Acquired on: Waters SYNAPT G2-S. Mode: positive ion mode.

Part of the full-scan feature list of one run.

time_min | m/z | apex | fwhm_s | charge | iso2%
13.34 | 766.757 | 2.5e3 | 15 | - | -
13.34 | 546.819 | 2.4e3 | 12 | - | -
13.34 | 817.660 | 2.3e3 | 20 | - | -
13.34 | 843.674 | 2.0e3 | 15 | - | -
13.34 | 326.886 | 1.8e3 | 15 | - | -
13.34 | 342.859 | 1.4e3 | 20 | - | -
13.34 | 396.870 | 1.2e3 | 15 | - | -
13.34 | 371.161 | 1.0e3 | 20 | - | -
13.34 | 811.668 | 9.1e2 | 20 | - | -
13.34 | 464.856 | 8.9e2 | 15 | - | -
13.34 | 836.740 | 8.9e2 | 15 | - | -
13.34 | 827.703 | 8.0e2 | 12 | - | -
13.34 | 149.082 | 8.0e2 | 32 | - | -
13.34 | 412.845 | 8.0e2 | 15 | - | -
13.34 | 808.737 | 6.2e2 | 15 | - | -
13.34 | 414.213 | 5.7e2 | 15 | - | -
13.40 | 697.313 | 2.5e3 | 25 | - | -
13.40 | 793.585 | 2.3e3 | 22 | - | -
13.49 | 133.063 | 1.3e3 | 24 | - | -
13.55 | 108.961 | 1.6e3 | 12 | - | -
13.55 | 136.062 | 9.3e2 | 33 | - | -
13.63 | 241.883 | 1.8e3 | 16 | - | -
13.63 | 136.922 | 1.2e3 | 72 | - | -
13.63 | 177.948 | 1.1e3 | 44 | - | -
13.63 | 114.965 | 1.0e3 | 17 | - | -
13.63 | 152.057 | 6.2e2 | 34 | - | -
13.75 | 249.872 | 6.2e2 | 56 | - | -
13.83 | 111.968 | 1.2e3 | 37 | - | -
13.88 | 258.886 | 9.7e2 | 33 | - | -
13.88 | 192.922 | 9.5e2 | 41 | - | -
13.88 | 392.813 | 5.0e2 | 64 | - | -
13.88 | 295.836 | 4.7e2 | 28 | - | -
13.88 | 361.819 | 4.5e2 | 20 | - | -
13.96 | 145.930 | 7.0e2 | 33 | - | -
13.96 | 174.877 | 3.0e2 | 53 | - | -
13.96 | 171.420 | 2.4e2 | 36 | - | -
14.02 | 135.992 | 9.2e2 | 49 | - | -
14.02 | 217.859 | 8.2e2 | 36 | - | -
14.02 | 309.839 | 5.3e2 | 64 | - | -
14.02 | 270.906 | 5.1e2 | 20 | - | -
14.02 | 238.934 | 5.0e2 | 48 | - | -
14.02 | 277.871 | 4.9e2 | 41 | - | -
14.02 | 201.864 | 3.4e2 | 32 | - | -
14.02 | 115.940 | 2.7e2 | 25 | - | -
14.02 | 224.908 | 2.1e2 | 48 | - | -
14.10 | 246.861 | 7.4e2 | 36 | - | -
14.10 | 188.936 | 6.6e2 | 53 | - | -
14.10 | 279.864 | 6.5e2 | 32 | - | -
14.10 | 193.929 | 5.8e2 | 28 | - | -
14.10 | 463.713 | 4.2e2 | 25 | - | -
14.10 | 234.945 | 3.0e2 | 28 | - | -
14.10 | 460.812 | 2.9e2 | 33 | - | -
14.10 | 263.860 | 2.6e2 | 48 | - | -
14.10 | 232.867 | 2.6e2 | 48 | - | -
14.10 | 235.870 | 1.8e2 | 36 | - | -
14.10 | 124.977 | 1.8e2 | 28 | - | -
14.10 | 220.933 | 1.5e2 | 28 | - | -
14.16 | 275.887 | 1.7e3 | 36 | - | -
14.16 | 234.861 | 1.3e3 | 51 | - | -
14.16 | 382.837 | 8.0e2 | 56 | - | -
14.16 | 172.861 | 7.1e2 | 44 | - | -
14.16 | 258.882 | 6.6e2 | 52 | - | -
14.16 | 348.885 | 5.1e2 | 44 | - | -
14.16 | 124.975 | 2.5e2 | 48 | - | -
14.16 | 239.353 | 2.2e2 | 40 | - | -
14.16 | 313.878 | 2.1e2 | 48 | - | -
14.21 | 138.989 | 9.2e2 | 36 | - | -
14.21 | 194.927 | 8.8e2 | 56 | - | -
14.21 | 185.891 | 3.6e2 | 40 | - | -
14.21 | 183.957 | 2.8e2 | 44 | - | -
14.21 | 153.920 | 2.7e2 | 28 | - | -
14.21 | 263.871 | 2.6e2 | 31 | - | -
14.21 | 186.955 | 2.6e2 | 48 | - | -
14.29 | 269.907 | 1.0e3 | 31 | - | -
14.29 | 191.931 | 6.5e2 | 41 | - | -
14.29 | 112.977 | 3.3e2 | 28 | - | -
14.29 | 185.883 | 2.1e2 | 24 | - | -
14.29 | 127.972 | 2.1e2 | 24 | - | -
14.29 | 250.839 | 1.6e2 | 28 | - | -
14.35 | 326.862 | 3.4e2 | 12 | - | -
14.35 | 322.873 | 2.2e2 | 16 | - | -
14.35 | 107.951 | 1.8e2 | 28 | - | -
14.43 | 385.839 | 5.0e2 | 28 | - | -
14.43 | 389.809 | 3.3e2 | 36 | - | -
14.43 | 192.936 | 3.2e2 | 41 | - | -
14.43 | 217.891 | 2.4e2 | 28 | - | -
14.43 | 309.852 | 2.2e2 | 24 | - | -
14.49 | 279.861 | 6.0e2 | 41 | - | -
14.57 | 291.864 | 2.3e2 | 31 | - | -
14.62 | 141.984 | 4.7e2 | 20 | - | -
